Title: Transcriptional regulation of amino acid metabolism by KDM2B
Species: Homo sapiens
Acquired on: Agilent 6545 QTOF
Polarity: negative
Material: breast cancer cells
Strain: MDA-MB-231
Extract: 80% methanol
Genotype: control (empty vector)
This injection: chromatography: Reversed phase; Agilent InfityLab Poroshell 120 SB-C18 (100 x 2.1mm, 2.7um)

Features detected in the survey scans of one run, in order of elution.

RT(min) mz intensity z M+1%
14.85 343.213 5.5e4 - -
14.86 497.005 6.6e4 - -
14.86 364.068 4.2e4 - -
14.86 625.052 3.9e4 - -
14.86 622.995 3.7e4 - -
14.86 649.032 3.7e4 - -
14.86 403.021 3.5e4 - -
14.87 467.015 6.5e4 - -
14.88 571.022 6.6e4 - -
14.88 617.004 4.8e4 - -
14.89 545.006 6.3e4 - -
14.89 249.153 5.6e4 - -
14.89 411.008 5.2e4 - -
14.89 185.006 4.5e4 - -
14.89 442.996 3.9e4 - -
14.89 278.057 3.6e4 - -
14.91 285.126 2.4e5 1 17
14.91 311.223 7.0e4 - -
14.91 645.038 5.8e4 - -
14.91 641.025 5.5e4 - -
14.91 431.014 5.1e4 - -
14.91 627.028 4.5e4 - -
14.92 647.055 6.5e4 - -
14.92 459.009 5.3e4 - -
14.92 287.040 4.8e4 - -
14.92 729.018 4.7e4 - -
14.92 343.159 4.6e4 - -
14.92 253.010 3.8e4 - -
14.92 779.051 3.5e4 - -
14.93 511.002 5.7e4 - -
14.93 476.999 4.7e4 - -
14.93 593.043 4.7e4 - -
14.94 393.098 8.8e4 1 25
14.94 488.999 6.2e4 - -
14.94 330.049 5.7e4 - -
14.94 543.027 5.6e4 - -
14.95 341.179 1.0e5 1 20
14.95 697.050 8.1e4 - -
14.95 683.033 8.0e4 - -
14.95 591.028 6.0e4 1 26
14.95 663.029 5.2e4 - -
14.95 353.180 4.8e4 - -
14.95 161.045 4.2e4 - -
14.95 621.038 4.2e4 - -
14.95 623.035 4.2e4 - -
14.96 615.008 6.9e4 - -
14.96 194.030 6.7e4 - -
14.96 609.020 5.2e4 - -
14.96 377.258 4.4e4 - -
14.97 464.999 5.5e4 - -
14.97 649.011 4.6e4 - -
14.99 333.080 1.2e5 - -
14.99 501.037 6.0e4 - -
14.99 497.025 5.7e4 - -
14.99 184.983 5.4e4 - -
15.00 251.969 5.0e4 - -
15.00 160.975 4.5e4 - -
15.00 443.014 4.4e4 - -
15.00 627.049 3.9e4 - -
15.01 311.132 1.1e5 - -
15.01 162.982 7.6e4 - -
15.01 622.994 4.0e4 - -
15.02 565.049 8.4e4 - -
15.02 533.005 7.7e4 - -
15.02 418.996 5.1e4 - -
15.02 617.025 4.9e4 - -
15.02 751.019 4.7e4 - -
15.03 615.048 7.8e4 - -
15.03 541.013 5.4e4 - -
15.03 511.021 4.9e4 - -
15.03 721.033 4.4e4 - -
15.03 363.029 3.6e4 - -
15.03 561.018 7.0e4 - -
15.03 351.048 5.0e4 - -
15.03 589.012 4.2e4 - -
15.04 315.182 4.8e4 - -
15.04 351.185 4.6e4 - -
15.07 287.223 7.2e4 - -
15.07 471.008 5.8e4 - -
15.07 463.021 4.5e4 - -
15.07 659.015 4.0e4 - -
15.07 160.027 3.6e4 - -
15.07 701.022 7.6e4 - -
15.08 495.008 6.6e4 - -
15.08 513.018 6.4e4 - -
15.08 503.014 5.1e4 - -
15.08 557.006 4.8e4 - -
15.09 547.021 6.1e4 - -
15.09 278.051 4.8e4 - -
15.09 729.018 4.4e4 - -
15.09 445.011 4.0e4 - -
15.10 565.012 6.5e4 - -
15.10 345.168 5.7e4 - -
15.10 385.011 4.0e4 - -
15.12 269.131 2.9e5 1 18
15.12 498.291 1.4e5 1 30
15.12 483.109 6.4e4 - -
15.12 533.004 6.1e4 - -
15.13 215.165 2.5e5 1 17
15.13 250.057 1.8e5 - -
15.13 285.207 1.1e5 1 21
15.13 695.034 4.9e4 - -
15.13 499.001 4.4e4 - -
15.14 343.213 2.3e5 1 23
15.14 595.042 5.8e4 - -
15.14 511.021 5.1e4 - -
15.14 609.019 5.0e4 - -
15.14 535.003 5.0e4 - -
15.14 278.057 3.6e4 - -
15.15 531.028 5.5e4 - -
15.15 677.046 4.2e4 - -
15.15 283.001 3.9e4 - -
15.15 657.060 3.9e4 - -
15.16 243.196 1.2e5 - -
15.16 531.008 6.9e4 - -
15.16 617.024 5.0e4 - -
15.16 793.031 3.9e4 - -
15.17 233.155 3.4e5 1 18
15.17 284.223 4.4e4 - -
15.17 743.035 4.3e4 - -
15.17 384.994 4.0e4 - -
15.17 347.053 3.8e4 - -
15.17 689.024 3.8e4 - -
15.18 525.031 7.7e4 1 32
15.18 451.002 5.5e4 - -
15.18 543.008 5.4e4 - -
15.18 647.056 5.3e4 - -
15.18 557.025 4.5e4 - -
15.18 553.130 4.2e4 - -
15.18 489.017 4.1e4 - -
15.18 363.072 3.8e4 - -
15.20 493.091 1.9e5 1 25
15.20 461.080 1.8e5 1 31
15.20 447.086 1.5e5 1 33
15.20 539.113 7.7e4 1 36
15.20 697.050 5.9e4 - -
15.20 459.009 4.4e4 - -
15.20 723.029 4.2e4 - -
15.20 851.212 4.1e4 - -
15.20 365.024 3.9e4 - -
15.21 538.118 6.2e4 - -
15.21 687.005 6.1e4 - -
15.21 540.992 5.0e4 - -
15.21 713.022 4.0e4 - -
15.22 286.997 4.9e4 - -
15.22 647.013 4.7e4 - -
15.22 477.018 4.1e4 - -
15.22 483.008 6.2e4 - -
15.22 345.062 5.4e4 - -
15.22 725.044 5.1e4 - -
15.22 747.046 4.9e4 - -
15.22 621.038 4.7e4 - -
15.22 761.025 4.6e4 - -
15.22 557.005 4.6e4 - -
15.23 733.029 5.9e4 - -
15.23 499.002 4.9e4 - -
15.24 571.021 5.9e4 - -
15.24 649.011 4.8e4 - -
15.25 563.014 5.5e4 - -
15.25 661.032 4.5e4 - -
15.27 311.223 9.0e4 1 23
15.27 729.018 4.5e4 - -
15.27 463.021 4.3e4 - -
15.27 659.052 3.9e4 - -
15.28 340.188 8.5e4 - -
15.28 533.005 5.1e4 - -
15.28 719.013 5.1e4 - -
15.28 243.160 3.9e4 - -
15.28 825.037 3.7e4 - -
15.28 779.053 3.7e4 - -
15.29 283.192 8.0e4 1 21
15.29 355.195 7.3e4 1 23
15.29 545.006 4.8e4 - -
15.29 493.011 4.2e4 - -
15.29 622.994 3.8e4 - -
15.30 565.012 5.5e4 - -
15.30 775.042 4.1e4 - -
15.31 349.056 8.2e4 - -
15.31 515.014 5.2e4 - -
15.31 161.044 4.5e4 - -
15.31 488.999 4.2e4 - -
15.31 789.057 3.5e4 - -
15.32 579.028 5.1e4 1 32
15.32 447.009 4.1e4 - -
15.32 635.015 3.9e4 - -
15.33 160.975 5.0e4 - -
15.33 327.218 4.6e4 - -
15.33 247.170 4.3e4 - -
15.34 540.992 4.7e4 - -
15.34 563.034 4.1e4 - -
15.34 673.032 3.9e4 - -
15.34 815.032 3.6e4 - -
15.34 524.999 3.6e4 - -
15.36 729.056 4.3e4 - -
15.36 363.072 3.6e4 - -
15.36 495.008 3.6e4 - -
15.37 679.021 4.5e4 - -
15.37 547.002 3.9e4 - -
15.37 413.025 3.9e4 - -
15.37 409.108 6.0e4 - -
